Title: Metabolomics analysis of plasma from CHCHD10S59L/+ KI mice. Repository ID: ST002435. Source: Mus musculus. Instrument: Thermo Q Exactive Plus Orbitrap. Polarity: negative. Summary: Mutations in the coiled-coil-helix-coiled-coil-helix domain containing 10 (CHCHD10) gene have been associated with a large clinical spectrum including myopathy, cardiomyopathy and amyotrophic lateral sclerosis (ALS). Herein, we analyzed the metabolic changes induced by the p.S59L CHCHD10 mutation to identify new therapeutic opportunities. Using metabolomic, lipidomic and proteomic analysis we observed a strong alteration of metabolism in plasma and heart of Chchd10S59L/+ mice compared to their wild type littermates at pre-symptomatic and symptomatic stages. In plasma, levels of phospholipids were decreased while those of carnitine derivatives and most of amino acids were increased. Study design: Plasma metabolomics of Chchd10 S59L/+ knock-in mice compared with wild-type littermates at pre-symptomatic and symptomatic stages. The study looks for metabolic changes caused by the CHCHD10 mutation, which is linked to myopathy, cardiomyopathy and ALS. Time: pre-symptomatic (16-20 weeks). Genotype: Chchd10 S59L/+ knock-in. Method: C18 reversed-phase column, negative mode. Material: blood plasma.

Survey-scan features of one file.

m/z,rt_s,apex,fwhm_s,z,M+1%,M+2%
336.859,1,7.5e6,5,1,8,-
308.864,1,3.6e6,5,-,-,-
326.830,1,1.3e6,5,1,11,26
134.894,22,1.2e6,22,-,-,-
144.923,30,2.6e6,22,-,-,-
116.927,33,4.7e7,21,-,-,-
117.927,33,5.3e6,22,-,-,-
261.851,33,4.2e6,18,-,-,-
99.925,33,2.2e6,23,-,-,-
118.926,33,1.4e6,20,-,-,-
207.931,36,8.2e6,23,-,-,-
114.933,37,2.4e6,21,-,-,-
235.926,37,1.1e7,23,-,-,-
352.854,37,3.6e6,18,1,9,-
275.906,39,2.7e6,2,-,-,-
246.887,39,2.4e6,2,-,-,-
365.884,39,2.1e6,2,1,8,3
288.937,39,1.2e7,2,1,13,13
304.915,39,7.8e6,2,1,6,7
418.895,39,3.0e6,2,1,18,17
402.917,39,2.2e6,2,1,32,27
130.983,39,2.0e6,3,1,14,15
291.884,39,1.9e6,2,-,-,-
434.873,39,1.5e6,2,1,8,21
405.865,39,1.5e6,2,1,21,15
174.955,40,2.8e7,3,1,3,1
272.960,40,5.8e6,2,1,25,27
146.960,40,3.2e6,3,1,3,-
225.897,40,1.4e6,25,-,-,-
115.920,40,2.2e7,21,1,12,3
158.978,40,1.2e7,3,1,2,15
356.925,40,1.9e6,1,1,15,14
424.912,40,1.6e6,1,1,21,-
372.902,40,1.5e6,1,1,7,-
159.978,40,1.4e6,3,1,16,8
242.944,40,6.4e6,3,1,5,2
132.922,40,2.5e6,2,-,-,-
440.889,40,1.5e6,1,1,10,-
226.966,41,6.9e6,2,1,11,15
362.941,41,6.1e6,2,1,17,14
378.918,41,5.0e6,3,-,-,-
294.954,41,4.8e6,3,1,14,14
310.932,41,4.0e6,2,1,5,-
446.906,41,2.6e6,2,1,8,7
430.929,41,1.2e6,2,1,19,16
514.893,41,2.0e6,2,1,12,7
462.880,41,1.4e6,4,1,11,17
582.880,41,1.4e6,2,1,14,10
530.867,41,1.6e6,4,1,12,13
598.855,41,1.4e6,3,1,17,19
666.843,41,1.2e6,3,1,15,20
394.892,42,1.7e6,4,-,-,-
588.899,43,2.3e6,7,1,14,-
740.848,43,1.9e6,6,1,16,-
824.809,44,2.0e6,6,-,-,-
672.860,44,3.3e6,6,1,16,-
756.822,45,4.1e6,6,-,-,-
401.913,45,1.4e6,5,-,-,-
452.923,45,7.9e6,6,1,10,4
604.873,45,7.3e6,6,-,-,-
350.894,45,1.6e6,4,-,-,-
384.936,46,1.4e7,6,1,6,3
520.911,46,4.1e6,7,-,-,-
112.984,46,1.5e8,6,1,2,1
248.961,46,5.5e7,6,1,5,2
316.948,46,3.5e7,6,1,5,2
332.922,46,2.9e7,5,1,6,7
180.972,46,2.9e7,5,1,3,1
400.910,46,1.9e7,5,-,-,-
468.897,46,1.8e7,5,1,9,7
484.871,46,1.7e7,4,1,8,15
128.959,46,1.6e7,4,1,2,8
552.859,46,1.4e7,4,1,10,16
416.884,46,1.3e7,4,1,7,13
536.885,46,1.2e7,6,1,11,9
620.846,46,1.0e7,5,1,12,17
568.833,46,9.4e6,4,1,9,22
636.820,46,8.2e6,4,-,-,-
500.845,46,8.0e6,3,1,9,23
688.834,46,6.1e6,5,1,15,16
704.808,46,6.0e6,5,1,16,25
196.946,46,6.0e6,4,1,3,-
280.909,46,5.3e6,4,1,6,14
432.858,46,4.7e6,4,1,8,20
772.796,46,4.6e6,5,1,24,25
652.795,46,3.8e6,3,1,13,32
720.782,46,3.7e6,4,1,17,38
840.783,46,2.8e6,5,1,27,23
364.870,46,2.5e6,4,1,5,28
736.756,46,1.4e6,4,1,22,46
402.907,46,1.3e6,5,-,-,-
264.935,46,2.5e7,5,1,5,7
348.896,46,1.3e7,4,1,5,-
788.770,46,3.5e6,4,1,22,32
584.807,46,3.3e6,3,1,9,29
856.757,46,2.3e6,4,-,-,-
516.819,46,2.2e6,3,1,9,30
638.819,46,1.9e6,4,1,14,-
804.744,46,1.9e6,3,-,-,-
814.777,46,1.3e6,3,1,60,17
